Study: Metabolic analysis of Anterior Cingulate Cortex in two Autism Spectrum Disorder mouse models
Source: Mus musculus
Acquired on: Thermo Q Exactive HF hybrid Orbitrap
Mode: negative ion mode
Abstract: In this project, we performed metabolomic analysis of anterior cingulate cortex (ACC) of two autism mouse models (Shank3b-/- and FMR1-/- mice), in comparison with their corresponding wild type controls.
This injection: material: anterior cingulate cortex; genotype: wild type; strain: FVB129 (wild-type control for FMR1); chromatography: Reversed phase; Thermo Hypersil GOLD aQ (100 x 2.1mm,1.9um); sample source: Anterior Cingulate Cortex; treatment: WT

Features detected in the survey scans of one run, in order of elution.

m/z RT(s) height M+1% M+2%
253.2180 68 1.5e5 - -
521.9838 68 1.4e5 - -
255.9554 68 1.3e5 - -
344.9173 68 9.8e5 - -
152.9868 68 9.5e5 - -
306.9407 68 8.1e5 - -
389.9542 68 7.7e5 - -
282.9538 68 7.7e5 - -
353.8998 68 7.4e5 - -
327.9383 68 7.4e5 - -
112.9377 68 7.3e5 - -
264.9432 68 6.5e5 - -
210.9923 68 6.0e5 - -
154.9660 68 5.9e5 - -
289.9620 68 4.5e5 - -
345.9150 68 4.0e5 - -
272.0090 68 3.7e5 - -
267.9011 68 3.0e5 - -
182.9975 68 3.0e5 - -
239.9612 68 2.7e5 - -
282.2526 68 2.2e5 - -
148.9650 68 1.6e5 - -
210.0292 68 1.5e5 - -
197.8954 69 9.1e5 - -
407.0282 69 8.3e5 - -
293.9911 69 7.3e5 - -
363.9969 69 6.6e5 - -
212.9110 69 6.2e5 - -
175.0385 69 6.2e5 - -
378.0128 69 6.1e5 - -
289.0335 69 5.8e5 - -
326.9904 69 5.4e5 - -
319.0443 69 4.8e5 - -
447.9600 69 4.6e5 - -
344.0397 69 4.0e5 - -
377.0143 69 3.9e5 - -
214.9067 69 3.5e5 - -
165.0197 69 3.2e5 - -
174.9471 69 3.2e5 - -
207.0150 69 3.1e5 - -
297.0715 69 3.0e5 - -
330.0450 69 2.9e5 - -
171.0070 69 2.9e5 - -
174.8511 69 2.3e5 - -
173.2368 69 1.9e5 - -
168.9209 69 1.9e5 - -
617.1085 69 1.9e5 - -
249.9669 69 1.4e5 - -
554.1240 69 1.3e5 - -
389.0779 69 1.2e5 - -
289.1162 70 8.6e5 - -
391.9776 70 8.4e5 - -
357.9485 70 7.7e5 - -
158.9258 70 7.6e5 - -
337.0427 70 7.4e5 - -
285.9274 70 7.3e5 - -
299.9432 70 7.3e5 - -
300.0498 70 7.1e5 - -
333.0602 70 6.8e5 - -
262.9850 70 6.6e5 - -
336.0016 70 6.5e5 - -
112.0408 70 5.9e5 - -
272.0185 70 5.8e5 - -
256.0446 70 5.8e5 - -
599.0987 70 5.4e5 - -
392.8846 70 5.3e5 - -
335.0041 70 5.2e5 - -
247.9717 70 4.2e5 - -
475.9904 70 4.2e5 - -
261.9873 70 4.1e5 - -
241.0602 70 3.4e5 - -
288.9506 70 3.0e5 - -
368.0603 70 2.8e5 - -
132.9865 70 2.1e5 - -
243.0280 70 1.6e5 - -
135.0190 70 1.6e5 - -
295.9121 70 1.5e5 - -
318.8776 70 1.0e6 - -
330.8804 70 9.0e5 - -
385.9646 70 9.0e5 - -
331.9568 70 8.2e5 - -
401.9386 70 8.2e5 - -
309.0477 70 8.1e5 - -
228.0497 70 7.0e5 - -
371.9485 70 6.7e5 - -
230.0077 70 6.7e5 - -
295.0321 70 6.5e5 - -
188.0569 70 6.3e5 - -
214.0340 70 6.2e5 - -
222.0155 70 5.5e5 - -
273.0388 70 5.0e5 - -
277.0336 70 4.7e5 - -
196.0231 70 4.2e5 - -
345.0350 70 4.0e5 - -
477.9075 70 3.8e5 - -
278.0265 70 3.6e5 - -
359.0509 70 3.4e5 - -
164.9577 70 3.4e5 - -
363.9828 70 3.1e5 - -
241.0126 70 3.1e5 - -
